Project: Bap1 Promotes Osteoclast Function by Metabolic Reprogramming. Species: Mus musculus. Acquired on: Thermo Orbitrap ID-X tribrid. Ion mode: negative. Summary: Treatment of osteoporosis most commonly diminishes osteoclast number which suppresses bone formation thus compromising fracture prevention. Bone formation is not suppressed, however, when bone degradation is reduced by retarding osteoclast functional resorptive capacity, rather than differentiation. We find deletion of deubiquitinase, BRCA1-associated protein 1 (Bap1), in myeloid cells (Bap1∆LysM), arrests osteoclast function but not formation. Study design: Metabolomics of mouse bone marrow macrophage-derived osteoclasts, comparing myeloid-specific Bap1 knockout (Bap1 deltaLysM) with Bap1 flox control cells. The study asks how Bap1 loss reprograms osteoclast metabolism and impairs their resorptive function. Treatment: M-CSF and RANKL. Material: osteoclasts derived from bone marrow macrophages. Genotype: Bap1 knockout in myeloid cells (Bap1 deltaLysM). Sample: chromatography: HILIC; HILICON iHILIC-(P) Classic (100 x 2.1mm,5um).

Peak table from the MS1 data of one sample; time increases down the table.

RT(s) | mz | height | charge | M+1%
477 | 487.667 | 1.3e3 | - | -
477 | 133.052 | 1.2e3 | - | -
479 | 588.076 | 2.5e4 | 1 | 13
479 | 174.957 | 1.9e4 | - | -
479 | 121.041 | 1.7e4 | - | -
479 | 402.011 | 1.3e4 | - | -
479 | 113.036 | 9.7e3 | - | -
479 | 488.564 | 6.8e3 | - | -
479 | 288.132 | 6.1e3 | - | -
479 | 764.045 | 5.0e3 | - | -
479 | 260.125 | 4.6e3 | - | -
479 | 242.115 | 3.3e3 | - | -
479 | 82.453 | 3.2e3 | - | -
479 | 336.039 | 2.7e3 | - | -
479 | 457.538 | 2.4e3 | - | -
479 | 170.997 | 2.4e3 | - | -
479 | 634.571 | 2.3e3 | - | -
479 | 318.094 | 2.1e3 | - | -
479 | 172.063 | 1.7e3 | - | -
481 | 99.020 | 2.2e4 | - | -
481 | 93.001 | 1.8e4 | - | -
481 | 275.089 | 7.9e3 | - | -
481 | 235.954 | 2.9e3 | - | -
481 | 270.121 | 1.5e3 | - | -
483 | 144.030 | 4.0e3 | - | -
483 | 111.045 | 1.4e3 | - | -
485 | 261.073 | 3.3e4 | - | -
485 | 100.986 | 1.7e4 | - | -
485 | 271.057 | 1.7e4 | - | -
485 | 87.009 | 1.5e4 | - | -
485 | 129.056 | 5.9e3 | - | -
485 | 426.023 | 4.4e3 | - | -
485 | 269.212 | 4.2e3 | 1 | 29
485 | 205.160 | 3.7e3 | - | -
485 | 159.066 | 3.0e3 | - | -
485 | 143.108 | 2.8e3 | - | -
485 | 185.118 | 2.8e3 | - | -
485 | 156.067 | 2.5e3 | - | -
485 | 136.052 | 2.3e3 | - | -
485 | 199.098 | 1.9e3 | - | -
485 | 170.082 | 1.7e3 | - | -
485 | 194.869 | 1.7e3 | - | -
485 | 170.046 | 1.3e3 | - | -
485 | 83.026 | 1.2e3 | - | -
485 | 161.082 | 1.2e3 | - | -
485 | 197.958 | 1.2e3 | - | -
487 | 96.960 | 3.6e4 | - | -
487 | 83.025 | 2.9e4 | - | -
487 | 88.040 | 2.7e4 | 1 | 6
487 | 74.025 | 2.7e4 | - | -
487 | 293.176 | 2.5e4 | 1 | 16
487 | 130.087 | 2.3e4 | - | -
487 | 229.047 | 2.2e4 | - | -
487 | 787.110 | 2.1e4 | 1 | 34
487 | 123.902 | 2.0e4 | - | -
487 | 272.089 | 1.9e4 | - | -
487 | 306.077 | 1.9e4 | 1 | 17
487 | 281.249 | 1.9e4 | 1 | 23
487 | 155.002 | 1.7e4 | - | -
487 | 173.496 | 1.6e4 | - | -
487 | 68.017 | 1.6e4 | - | -
487 | 116.035 | 1.6e4 | 1 | 8
487 | 68.018 | 1.5e4 | - | -
487 | 76.970 | 1.4e4 | - | -
487 | 304.061 | 1.4e4 | - | -
487 | 227.202 | 1.1e4 | - | -
487 | 115.051 | 1.1e4 | - | -
487 | 96.977 | 1.1e4 | - | -
487 | 135.045 | 9.8e3 | - | -
487 | 97.041 | 9.2e3 | - | -
487 | 667.066 | 8.2e3 | - | -
487 | 279.233 | 8.1e3 | 1 | 27
487 | 73.029 | 6.7e3 | - | -
487 | 114.936 | 6.7e3 | - | -
487 | 152.786 | 6.1e3 | - | -
487 | 152.788 | 6.0e3 | - | -
487 | 270.813 | 5.8e3 | - | -
487 | 84.009 | 5.7e3 | - | -
487 | 649.100 | 5.6e3 | - | -
487 | 237.125 | 5.6e3 | - | -
487 | 269.249 | 5.3e3 | - | -
487 | 171.103 | 5.3e3 | - | -
487 | 187.098 | 5.1e3 | - | -
487 | 164.072 | 5.1e3 | - | -
487 | 655.108 | 4.9e3 | - | -
487 | 665.155 | 4.7e3 | - | -
487 | 143.071 | 4.6e3 | - | -
487 | 297.244 | 4.5e3 | - | -
487 | 158.082 | 4.4e3 | - | -
487 | 699.126 | 4.0e3 | - | -
487 | 141.021 | 3.9e3 | - | -
487 | 157.087 | 3.9e3 | - | -
487 | 185.082 | 3.6e3 | - | -
487 | 155.046 | 3.6e3 | - | -
487 | 146.025 | 3.5e3 | - | -
487 | 169.062 | 3.3e3 | - | -
487 | 669.058 | 2.9e3 | - | -
487 | 68.128 | 2.9e3 | - | -
487 | 171.139 | 2.9e3 | - | -
487 | 242.176 | 2.9e3 | - | -
